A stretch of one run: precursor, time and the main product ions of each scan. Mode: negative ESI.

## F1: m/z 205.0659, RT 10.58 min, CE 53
72.2022 62
73.4395 71
74.2311 62
91.9935 100
93.7263 69
108.4550 68
173.4001 66

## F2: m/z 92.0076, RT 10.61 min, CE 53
50.8588 70
56.5733 69
57.4479 71
61.0580 87
86.7109 100

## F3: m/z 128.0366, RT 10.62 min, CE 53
56.9894 4
69.6385 5
78.3180 3
78.4448 4
80.2678 4
128.0368 100

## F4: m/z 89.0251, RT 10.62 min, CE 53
65.1360 2
71.0139 2
75.3025 2
83.1388 2
89.0251 100

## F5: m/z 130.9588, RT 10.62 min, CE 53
68.0584 44
91.9878 50
91.9930 100
105.0904 41

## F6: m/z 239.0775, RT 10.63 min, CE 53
63.2619 92
91.9915 100
115.9409 100

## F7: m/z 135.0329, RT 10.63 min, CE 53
60.9732 9
61.9895 12
65.0146 31
66.0098 12
75.0094 9
89.0253 11
91.9908 12
92.0262 100
135.0326 66

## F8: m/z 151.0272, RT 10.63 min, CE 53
71.0143 30
104.9659 28
108.0216 100
151.0276 84

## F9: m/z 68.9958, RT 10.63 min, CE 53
53.2102 79
65.4719 100

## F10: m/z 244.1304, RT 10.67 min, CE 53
54.5147 42
55.4074 50
57.2071 53
73.2853 48
74.0379 47
86.5612 55
91.7218 54
91.9893 100
91.9942 62
98.5860 56

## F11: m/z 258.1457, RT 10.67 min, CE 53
60.5335 90
63.8517 73
72.4492 71
91.9932 100
97.2851 84
117.8633 90
253.4336 97

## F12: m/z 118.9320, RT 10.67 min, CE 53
64.0030 86
89.3862 91
106.9353 100

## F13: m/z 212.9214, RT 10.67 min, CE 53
83.1321 30
91.9904 97
128.9608 100
144.7434 35
202.5982 34

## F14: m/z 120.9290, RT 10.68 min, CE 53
81.0974 82
91.9901 100
94.1113 86

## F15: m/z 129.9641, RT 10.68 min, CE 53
88.0413 55
91.9921 100
100.8702 34
121.9296 30

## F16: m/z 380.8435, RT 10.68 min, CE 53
57.6408 27
66.4701 26
66.7241 33
66.7854 28
67.5330 34
67.9515 28
73.2247 30
79.2110 27
89.4224 28
91.9921 69
97.7692 27
128.9607 100

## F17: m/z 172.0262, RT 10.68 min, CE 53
51.6756 83
54.4267 87
59.1408 98
61.1474 99
64.9135 91
67.9982 98
70.5756 100
78.8864 90
99.4919 97

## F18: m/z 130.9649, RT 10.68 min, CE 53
54.9646 39
58.2556 45
75.3246 59
88.0415 100
93.5699 46

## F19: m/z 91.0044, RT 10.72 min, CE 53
54.1586 89
61.8941 90
62.0583 88
62.2659 100

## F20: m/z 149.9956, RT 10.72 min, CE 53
54.8927 37
59.0554 42
59.0585 41
63.0425 40
91.9933 100
149.9953 72

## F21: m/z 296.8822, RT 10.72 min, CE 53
58.0765 22
91.9909 100
128.9614 42
138.0633 24
140.8568 27
152.9433 29
182.1018 22
216.0950 24
239.2258 27
279.8494 23

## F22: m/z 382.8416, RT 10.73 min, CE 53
68.6055 51
91.9902 100
103.1378 56
118.3190 53
128.9613 82

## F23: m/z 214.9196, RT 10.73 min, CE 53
51.0324 18
63.8652 18
71.5096 17
91.9905 100
128.1727 20
176.7796 21

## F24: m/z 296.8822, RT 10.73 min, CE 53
91.9906 100
132.0363 18
141.8219 15
142.0531 16
156.0723 17
228.2373 17

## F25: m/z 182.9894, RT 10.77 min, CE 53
68.9958 100
112.9871 20

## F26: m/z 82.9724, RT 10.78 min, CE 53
50.9197 85
55.4678 74
62.9215 85
72.0232 100

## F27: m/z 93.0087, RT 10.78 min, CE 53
57.0665 74
64.4094 79
64.4128 73
66.6995 81
93.0105 100

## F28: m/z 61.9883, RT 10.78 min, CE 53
61.9883 100

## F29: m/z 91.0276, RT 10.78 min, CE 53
61.1048 100
63.3273 98
82.0380 97

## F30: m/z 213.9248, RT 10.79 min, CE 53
60.8210 31
69.1908 25
91.5187 31
91.9906 100
101.5057 30
105.5044 27
142.4339 35
162.9622 31
203.7533 35

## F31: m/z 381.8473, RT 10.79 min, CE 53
51.9140 61
81.9056 67
91.9696 65
91.9891 100
91.9944 88
284.2259 76

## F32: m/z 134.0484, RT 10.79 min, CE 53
52.9113 12
87.9852 16
107.0377 70
134.0491 100

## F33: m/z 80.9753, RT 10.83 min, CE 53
58.1379 100
60.6816 88
64.6592 99

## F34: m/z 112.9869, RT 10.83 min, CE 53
68.9958 100
91.9916 6
112.9861 4

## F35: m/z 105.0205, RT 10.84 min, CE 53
59.0138 100
72.9932 19
91.9891 29
91.9942 23
105.0206 87

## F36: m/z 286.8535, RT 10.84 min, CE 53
86.0184 66
91.9909 100
98.0619 61
193.1861 68

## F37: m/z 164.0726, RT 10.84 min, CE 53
64.8965 46
91.9900 70
97.0960 56
147.0466 100

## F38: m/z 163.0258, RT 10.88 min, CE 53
56.7026 76
77.8719 79
86.7073 77
91.9914 100
112.2050 81

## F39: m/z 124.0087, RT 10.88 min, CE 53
79.9578 100
124.0087 39

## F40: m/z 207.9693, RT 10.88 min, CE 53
79.9578 100
124.0088 37

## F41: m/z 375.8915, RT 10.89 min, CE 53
79.9577 100
124.0088 38
207.9694 3

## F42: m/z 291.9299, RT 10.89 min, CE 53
79.9577 100
124.0088 41

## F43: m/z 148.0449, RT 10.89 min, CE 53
64.7418 100
105.0148 99

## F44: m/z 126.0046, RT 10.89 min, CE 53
81.9536 100
91.9890 4
91.9950 3
126.0046 31

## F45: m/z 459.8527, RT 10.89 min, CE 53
79.9578 100
91.9889 8
124.0088 49

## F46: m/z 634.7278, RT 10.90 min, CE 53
91.9922 100
219.1256 19
311.7009 18
507.3900 21

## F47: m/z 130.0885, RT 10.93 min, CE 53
52.7741 13
65.7544 13
82.8353 13
91.9926 15
110.2370 13
130.0889 100

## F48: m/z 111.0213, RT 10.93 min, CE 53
57.1212 23
65.7429 26
75.2403 30
75.3894 24
91.9912 83
94.6488 31
111.0215 100

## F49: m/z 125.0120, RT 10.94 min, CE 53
79.9578 100
80.9573 30
80.9619 4
125.0132 29

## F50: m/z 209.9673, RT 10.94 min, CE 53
79.9578 100
81.9537 60
81.9613 8
124.0088 34
126.0047 19

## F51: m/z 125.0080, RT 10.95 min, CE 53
79.9578 100
80.9573 29
80.9620 4

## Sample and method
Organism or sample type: Mus musculus
Mass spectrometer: Thermo Q Exactive Orbitrap
Treatment: intracerebroventricular leptin
Time: 4 h after injection
Dose: 3 µg per mouse
Material: duodenum intestinal content
This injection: treatment group: Leptin; sample source: Intestinal content
Title: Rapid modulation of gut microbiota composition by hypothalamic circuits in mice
